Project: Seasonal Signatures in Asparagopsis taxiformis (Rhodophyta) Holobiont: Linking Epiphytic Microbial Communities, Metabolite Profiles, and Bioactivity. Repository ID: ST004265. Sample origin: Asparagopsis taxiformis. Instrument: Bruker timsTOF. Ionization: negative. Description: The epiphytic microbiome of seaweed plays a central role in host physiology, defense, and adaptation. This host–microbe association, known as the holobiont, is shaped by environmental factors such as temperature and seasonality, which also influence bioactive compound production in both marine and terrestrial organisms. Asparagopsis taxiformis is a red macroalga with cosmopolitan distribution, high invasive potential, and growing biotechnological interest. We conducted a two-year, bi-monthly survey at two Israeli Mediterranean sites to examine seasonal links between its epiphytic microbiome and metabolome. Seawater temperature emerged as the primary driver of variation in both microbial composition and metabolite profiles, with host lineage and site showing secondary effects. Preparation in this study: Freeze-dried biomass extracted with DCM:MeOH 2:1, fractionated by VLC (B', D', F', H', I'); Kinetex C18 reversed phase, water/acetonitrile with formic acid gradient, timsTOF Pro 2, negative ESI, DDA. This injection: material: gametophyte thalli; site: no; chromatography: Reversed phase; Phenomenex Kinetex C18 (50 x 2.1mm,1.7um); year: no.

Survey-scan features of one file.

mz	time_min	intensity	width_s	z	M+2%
286.8392	6.90	2.0e3	5	-	-
435.1433	6.90	1.9e3	6	-	-
603.2623	6.90	1.8e3	6	-	-
184.9680	6.92	1.5e3	17	-	-
293.2123	6.94	3.8e3	6	-	-
359.0632	6.94	2.1e3	6	-	-
194.9059	6.94	1.7e3	47	-	-
319.2274	6.96	3.2e3	10	-	-
385.1785	6.98	3.1e3	5	-	-
318.2184	6.98	3.1e3	7	-	-
639.2410	7.02	3.8e3	9	-	-
274.1814	7.02	3.4e3	10	-	-
297.2436	7.02	3.1e3	16	-	-
705.2131	7.02	2.4e3	7	-	-
392.2472	7.04	2.3e3	5	-	-
705.2925	7.07	2.9e3	5	-	-
271.2280	7.11	2.0e3	5	-	-
719.3091	7.11	1.7e3	5	-	-
471.1412	7.15	2.3e3	7	-	-
531.3176	7.15	2.2e3	7	-	-
288.2266	7.16	3.2e3	48	-	-
600.3309	7.16	2.7e3	7	-	-
449.1590	7.16	2.3e3	7	-	-
467.1065	7.16	2.1e3	13	-	-
397.2268	7.18	3.2e3	5	-	-
605.3536	7.21	3.0e3	6	-	-
235.1340	7.21	2.2e3	6	-	-
569.3192	7.21	1.4e3	6	-	-
443.2087	7.23	3.8e3	4	-	-
126.9359	7.23	2.2e3	39	-	-
512.3354	7.24	2.1e3	5	-	-
319.2298	7.28	2.6e3	20	-	-
443.1415	7.28	1.1e3	11	-	-
653.3200	7.30	2.8e3	4	-	-
246.8981	7.30	1.5e3	11	-	-
291.1645	7.30	1.3e3	11	-	-
228.8127	7.31	1.2e3	5	-	-
500.2782	7.33	2.2e3	7	-	-
383.2437	7.35	2.8e3	12	-	-
697.3399	7.39	3.9e3	7	-	-
469.2814	7.39	1.6e3	14	-	-
128.9331	7.39	1.5e3	30	-	-
205.1598	7.41	1.1e3	11	-	-
485.1574	7.43	1.4e3	6	-	-
653.3020	7.46	3.4e3	5	-	-
602.3469	7.46	3.0e3	9	-	-
469.1216	7.46	1.8e3	7	-	-
276.7995	7.48	3.3e3	26	-	-
447.1402	7.48	1.6e3	7	-	-
699.3646	7.50	3.4e3	4	-	-
608.9953	7.50	2.5e3	10	-	-
517.3857	7.52	3.8e3	9	1	-
455.3849	7.52	3.4e3	6	-	-
561.3504	7.52	2.9e3	8	-	-
559.2898	7.52	2.6e3	7	-	-
391.2259	7.52	2.4e3	5	-	-
583.3148	7.52	2.3e3	6	-	-
573.2843	7.52	1.7e3	5	-	-
418.2938	7.54	3.6e3	8	-	-
441.3695	7.54	2.1e3	6	-	-
705.3527	7.54	1.7e3	5	-	-
719.3695	7.58	4.0e3	6	-	-
244.9058	7.61	1.4e3	4	-	-
275.2014	7.63	3.1e3	5	-	-
478.2943	7.66	2.1e3	8	-	-
417.2391	7.66	2.1e3	5	-	-
419.1515	7.66	1.3e3	10	-	-
662.1524	7.66	1.2e3	4	-	-
554.3461	7.70	3.6e3	8	-	-
242.7900	7.70	1.9e3	13	-	-
489.1900	7.72	1.9e3	5	-	-
246.8984	7.72	1.4e3	20	-	-
768.8707	7.74	3.5e3	10	-	-
321.2105	7.74	3.0e3	4	-	-
770.8679	7.74	2.4e3	9	-	-
182.8249	7.74	1.6e3	13	-	-
368.3170	7.76	2.6e3	4	-	-
362.2227	7.76	2.5e3	9	-	-
290.7756	7.76	1.1e3	4	-	-
753.3273	7.77	2.2e3	4	-	-
759.2015	7.77	1.3e3	12	-	-
403.2612	7.79	3.5e3	6	-	-
289.0092	7.79	3.1e3	5	-	-
184.8635	7.79	1.9e3	20	-	-
357.2551	7.81	3.0e3	5	-	-
263.1646	7.81	2.9e3	6	-	-
699.1794	7.81	1.4e3	8	-	-
609.0133	7.83	2.9e3	9	-	-
218.8309	7.83	1.5e3	21	-	-
580.3618	7.85	2.0e3	9	-	-
539.3229	7.85	1.6e3	9	-	-
391.2512	7.89	3.0e3	5	-	-
247.1705	7.89	2.9e3	5	-	-
369.2301	7.89	2.2e3	9	-	-
309.2434	7.89	1.7e3	7	-	-
409.2953	7.91	2.3e3	8	-	-
481.2983	7.91	1.6e3	5	-	-
170.8446	7.91	1.3e3	10	-	-
203.1804	7.97	2.7e3	6	-	-
383.1742	7.97	1.3e3	16	-	-
535.2864	8.00	3.7e3	6	-	-
528.3027	8.00	3.5e3	16	-	-
573.3257	8.00	3.2e3	6	-	-
571.2504	8.00	3.1e3	6	-	-
573.2477	8.00	3.0e3	7	-	-
549.2817	8.00	2.6e3	12	-	-
253.0929	8.00	2.2e3	15	-	-
619.2350	8.00	2.2e3	12	-	-
257.2130	8.00	1.6e3	36	-	-
619.2681	8.03	1.6e3	11	-	-
118.9266	8.03	1.2e3	11	-	-
367.1635	8.05	1.3e3	22	-	-
623.3198	8.07	3.8e3	7	-	-
393.2649	8.09	2.0e3	10	-	-
419.1515	8.09	1.8e3	22	-	-
367.2149	8.10	3.9e3	11	2	-
242.7902	8.12	1.7e3	9	-	-
637.3365	8.14	1.8e3	4	-	-
265.2175	8.14	1.3e3	6	-	-
401.0067	8.18	3.4e3	4	-	-
315.2100	8.18	2.0e3	10	-	-
188.9055	8.20	1.3e3	9	-	-
456.2737	8.22	3.5e3	5	-	-
493.3568	8.22	2.9e3	4	-	-
563.0159	8.26	2.5e3	9	-	-
221.1548	8.26	1.6e3	11	-	-
463.0911	8.32	2.4e3	8	-	-
499.0670	8.32	1.6e3	14	-	-
184.8636	8.34	2.5e3	44	-	-
433.3319	8.34	1.7e3	5	-	-
443.1413	8.38	2.0e3	46	-	-
535.1716	8.38	1.7e3	6	-	-
345.2826	8.38	1.5e3	12	-	-
134.9731	8.40	1.8e3	60	-	-
229.1596	8.43	3.8e3	7	-	-
438.8187	8.43	3.5e3	5	-	-
431.6883	8.45	3.8e3	5	-	-
429.6898	8.45	2.1e3	5	-	-
511.3277	8.45	2.0e3	21	-	-
272.2314	8.47	3.0e3	61	-	-
872.8498	8.47	1.8e3	8	-	-
331.2860	8.47	1.6e3	8	-	-
800.8963	8.49	1.8e3	13	-	-
276.7992	8.49	1.5e3	16	-	-
181.1344	8.49	1.2e3	7	-	-
660.9406	8.52	3.8e3	12	-	-
414.9057	8.52	2.7e3	5	-	-
290.7756	8.52	1.9e3	36	-	-
626.9610	8.54	3.6e3	11	-	-
662.9377	8.54	3.4e3	12	-	-
908.8284	8.54	1.6e3	8	-	-
724.8886	8.54	1.5e3	7	-	-
343.2676	8.56	2.2e3	85	-	-
239.2017	8.58	3.5e3	10	-	-
427.3785	8.60	3.0e3	7	-	-
257.2125	8.60	1.6e3	11	-	-
327.1797	8.60	1.2e3	13	-	-
429.2470	8.62	3.6e3	77	-	-
545.3874	8.62	3.2e3	5	-	-
114.9341	8.62	2.0e3	193	-	-
329.2488	8.64	3.3e3	8	-	-
469.2383	8.67	2.1e3	67	-	-
130.9440	8.67	1.3e3	10	-	-
525.3428	8.69	3.8e3	27	1	-
170.8448	8.69	1.3e3	24	-	-
687.4105	8.74	3.1e3	7	-	-
871.4876	8.74	1.8e3	13	-	-
522.3815	8.76	2.4e3	16	-	-
365.2182	8.76	2.2e3	37	-	-
501.0828	8.76	2.1e3	9	-	-
568.3991	8.76	1.9e3	6	-	-
341.2701	8.79	2.6e3	6	-	-
534.3802	8.81	2.4e3	19	-	-
489.2682	8.81	1.7e3	52	-	-
403.2879	8.81	1.3e3	26	-	-
172.9581	8.84	1.9e3	48	-	-
368.3173	8.84	1.9e3	8	-	-
465.2239	8.87	1.8e3	59	-	-
489.1897	8.87	1.6e3	57	-	-
701.4109	8.89	2.3e3	6	-	-
367.1623	8.89	2.1e3	72	-	-
476.2757	8.92	2.1e3	35	-	-
662.9557	8.92	1.6e3	11	-	-
373.2027	8.95	3.9e3	8	-	-
658.2778	8.95	3.7e3	21	-	-
411.1695	8.95	2.1e3	154	-	-
688.3141	8.95	2.0e3	29	-	-
666.3018	8.95	1.7e3	26	-	-
664.9543	8.95	1.5e3	11	-	-
672.2927	8.98	3.4e3	22	-	-
293.2486	8.98	2.8e3	11	-	-
425.1851	8.98	1.7e3	23	-	-
411.2570	8.98	1.5e3	38	-	-
496.2816	9.00	2.0e3	30	-	-
468.2333	9.00	1.7e3	63	-	-
680.3178	9.03	3.6e3	36	-	-
855.4921	9.03	3.1e3	28	1	-
355.3217	9.03	2.1e3	8	-	-
154.9473	9.03	1.9e3	58	-	-
283.2642	9.03	1.8e3	10	-	-
521.2207	9.03	1.5e3	22	-	-
640.3028	9.05	2.0e3	34	-	-
716.5307	9.05	1.9e3	6	-	-
761.4500	9.05	1.7e3	6	-	-
702.3295	9.05	1.5e3	24	-	-
576.4294	9.08	3.6e3	8	-	-
297.2435	9.08	1.9e3	70	-	-
447.2375	9.13	2.4e3	51	-	-
349.2359	9.16	3.0e3	7	-	-
755.6400	9.16	2.6e3	9	-	-
357.0724	9.16	2.4e3	16	-	-
236.9162	9.16	2.2e3	38	-	-
188.9052	9.16	1.5e3	10	-	-
487.1925	9.16	1.4e3	49	-	-
127.0013	9.16	1.3e3	21	-	-
560.4344	9.19	2.8e3	7	-	-
869.5081	9.22	2.7e3	8	-	-
174.8408	9.24	1.3e3	10	-	-
345.2838	9.24	1.2e3	19	-	-
569.1307	9.27	3.0e3	8	-	-
603.4487	9.27	2.5e3	10	-	-
469.2872	9.30	3.9e3	55	-	-
479.0986	9.30	3.7e3	7	-	-
434.3272	9.30	3.6e3	8	-	-
290.7755	9.30	2.6e3	27	-	-
316.7388	9.30	1.1e3	12	-	-
730.6273	9.30	1.1e3	16	-	-
443.1408	9.30	1.1e3	12	-	-
845.3904	9.32	3.2e3	7	-	-
843.3922	9.32	3.2e3	9	-	-
596.4347	9.39	2.4e3	9	-	-
299.0268	9.42	2.3e3	13	-	-
441.3482	9.45	3.3e3	8	-	-
487.3556	9.45	2.5e3	9	-	-
586.4502	9.45	2.3e3	9	-	-
553.3684	9.45	1.3e3	9	-	-
553.1361	9.48	2.8e3	9	-	-
630.4394	9.48	1.9e3	8	-	-
170.8450	9.48	1.2e3	9	-	-
417.3402	9.51	2.3e3	41	-	-
126.9216	9.51	1.3e3	30	-	-
297.2791	9.54	3.0e3	11	-	-
632.4554	9.54	2.9e3	11	-	-
652.2864	9.54	1.6e3	9	-	-
588.4669	9.57	3.9e3	8	-	-
576.2108	9.57	2.8e3	9	-	-
603.2216	9.57	2.8e3	9	-	-
649.2271	9.57	1.6e3	8	-	-
720.2930	9.60	3.3e3	9	-	-
328.2858	9.60	2.1e3	8	-	-
552.2108	9.64	3.3e3	8	-	-
653.4266	9.64	2.0e3	30	-	-
614.4455	9.64	1.9e3	9	-	-
625.2269	9.67	3.6e3	8	3	-
315.2093	9.73	1.9e3	8	-	-
369.3017	9.76	4.0e3	8	-	-
418.3338	9.76	3.9e3	9	-	-
432.3483	9.76	2.8e3	8	-	-
563.2485	9.76	1.3e3	13	-	-
680.3181	9.79	3.5e3	19	1	-
435.3134	9.79	2.8e3	9	-	-
666.3031	9.79	2.3e3	24	-	-
677.2811	9.79	2.0e3	19	-	-
705.4713	9.79	1.7e3	11	-	-
297.2443	9.79	1.2e3	23	-	-
628.4615	9.83	3.8e3	8	-	-
383.3534	9.83	3.4e3	13	-	-
678.2784	9.83	2.2e3	11	-	-
305.0038	9.83	2.0e3	11	-	-
612.2719	9.86	3.5e3	9	-	-
805.5126	9.86	3.4e3	11	-	-
459.3309	9.86	3.2e3	9	-	-
435.2971	9.86	2.2e3	55	-	-
345.0157	9.86	1.8e3	15	-	-
448.2455	9.86	1.5e3	8	-	-
395.2439	9.89	2.9e3	9	-	-
587.4351	9.89	2.1e3	9	-	-
578.2272	9.92	3.2e3	17	-	-
651.2439	9.92	3.1e3	19	-	-
641.2149	9.92	2.2e3	15	-	-
715.5001	9.92	1.9e3	7	-	-
643.2111	9.92	1.6e3	17	-	-
471.3600	9.95	2.8e3	7	-	-
555.2671	9.95	2.6e3	118	1	-
286.0445	9.95	1.7e3	13	-	-
605.2816	9.98	2.5e3	8	-	-
481.3024	9.98	2.5e3	122	-	-
221.1547	9.98	2.3e3	116	-	-
421.2810	9.98	1.7e3	78	-	-
769.5005	10.01	3.8e3	9	-	-
630.4767	10.01	3.0e3	8	-	-
741.5155	10.04	4.0e3	13	1	-
642.4767	10.04	1.8e3	9	-	-
459.3597	10.11	3.9e3	8	-	-
702.3040	10.11	2.1e3	38	-	-
223.0286	10.11	1.5e3	8	-	-
373.0450	10.14	2.3e3	8	-	-
550.4475	10.14	1.4e3	11	-	-
328.2862	10.17	4.0e3	9	-	-
807.5274	10.17	2.5e3	9	-	-
963.6269	10.17	2.4e3	15	-	-
843.5831	10.17	2.3e3	36	-	-
767.5311	10.17	2.3e3	17	-	-
953.5963	10.17	1.9e3	13	-	-
609.2328	10.20	3.1e3	8	-	-
734.3090	10.20	2.3e3	8	-	-
126.9218	10.20	1.6e3	32	-	-
825.5720	10.23	3.9e3	19	1	-
466.3103	10.23	1.4e3	43	-	-
816.5473	10.23	1.3e3	9	-	-
311.2953	10.26	3.6e3	8	-	-
603.4663	10.26	3.1e3	26	-	-
859.5573	10.26	2.3e3	8	-	-
829.5664	10.26	1.9e3	23	-	-
124.9243	10.26	1.8e3	24	-	-
442.2653	10.26	1.8e3	34	-	-
277.1815	10.26	1.4e3	25	-	-
352.2052	10.26	1.1e3	23	-	-
429.2118	10.26	1.1e3	15	-	-
631.4609	10.33	2.3e3	11	-	-
605.4771	10.33	1.7e3	45	-	-
556.3021	10.33	1.6e3	9	-	-
236.1055	10.33	1.4e3	57	-	-
214.8349	10.36	3.0e3	113	-	-
733.5019	10.36	2.7e3	19	-	-
702.3287	10.36	2.5e3	24	-	-
395.2432	10.36	2.2e3	9	-	-
405.0368	10.36	2.0e3	23	-	-
332.2941	10.39	2.9e3	30	-	-
391.0210	10.39	2.6e3	23	-	-
677.2810	10.39	1.7e3	23	-	-
487.3908	10.42	3.3e3	13	-	-
818.3075	10.42	2.8e3	39	-	-
443.8449	10.42	2.4e3	11	-	-
724.4563	10.42	2.1e3	98	-	-
653.5356	10.42	2.0e3	45	-	-
679.2756	10.42	2.0e3	83	-	-
720.3203	10.42	2.0e3	53	-	-
678.2772	10.42	1.9e3	24	-	-
465.3434	10.42	1.8e3	9	-	-
427.3687	10.42	1.8e3	9	-	-
835.5607	10.42	1.7e3	15	-	-
366.2672	10.45	1.3e3	22	-	-
294.1795	10.45	1.3e3	47	-	-
351.2029	10.49	3.9e3	128	-	-
218.8309	10.49	3.4e3	71	-	-
367.2618	10.49	1.7e3	41	-	-
549.4228	10.49	1.4e3	28	-	-
469.2290	10.49	1.3e3	11	-	-
759.5174	10.52	3.8e3	15	1	-
699.4217	10.52	3.5e3	7	-	-
474.3302	10.52	1.9e3	44	-	-
843.4796	10.52	1.4e3	33	-	-
487.3648	10.52	1.3e3	39	-	-
841.4798	10.58	3.5e3	49	-	-
726.2592	10.58	2.8e3	18	-	-
664.4900	10.60	3.3e3	107	1	-
842.4760	10.60	3.1e3	47	-	-
127.0015	10.60	2.0e3	54	-	-
695.4733	10.60	1.8e3	26	-	-
851.5516	10.60	1.8e3	22	-	-
837.5375	10.60	1.3e3	15	-	-
359.0628	10.64	4.0e3	7	-	-
220.1467	10.64	1.4e3	15	-	-
791.5335	10.64	1.3e3	20	-	-
468.2337	10.64	1.3e3	7	-	-
743.5308	10.67	3.6e3	13	1	-
485.2712	10.67	3.4e3	86	1	51
431.3170	10.67	3.2e3	8	-	-
621.4789	10.67	3.2e3	54	-	-
607.4573	10.67	3.0e3	20	-	-
144.9647	10.67	2.2e3	265	-	-
599.4895	10.67	1.8e3	18	-	-
171.1026	10.67	1.4e3	42	-	-
695.4272	10.70	3.7e3	8	-	-
801.5712	10.70	2.1e3	44	-	-
549.4233	10.70	1.7e3	34	-	-
582.3585	10.70	1.5e3	57	-	-
277.1819	10.70	1.4e3	20	-	-
171.1392	10.70	1.1e3	22	-	-
708.2494	10.73	2.8e3	11	-	-
801.5380	10.73	1.6e3	15	-	-
236.1058	10.73	1.4e3	24	-	-
403.3248	10.76	3.4e3	94	-	-
341.0046	10.76	3.3e3	13	-	-
851.5087	10.76	3.3e3	50	-	-
815.5490	10.76	3.0e3	20	1	-
196.8428	10.76	2.3e3	61	-	-
937.4050	10.76	2.1e3	9	-	-
931.4203	10.76	2.1e3	13	-	-
596.3768	10.76	2.0e3	49	-	-
657.4632	10.76	1.5e3	19	-	-
788.5580	10.76	1.4e3	13	-	-
561.4375	10.79	3.9e3	57	1	-
548.4244	10.79	3.3e3	92	-	-
763.5774	10.79	2.0e3	55	-	-
455.2711	10.79	1.6e3	53	-	-
612.3841	10.79	1.4e3	32	-	-
673.2953	10.79	1.2e3	11	-	-
357.3196	10.82	3.5e3	49	-	-
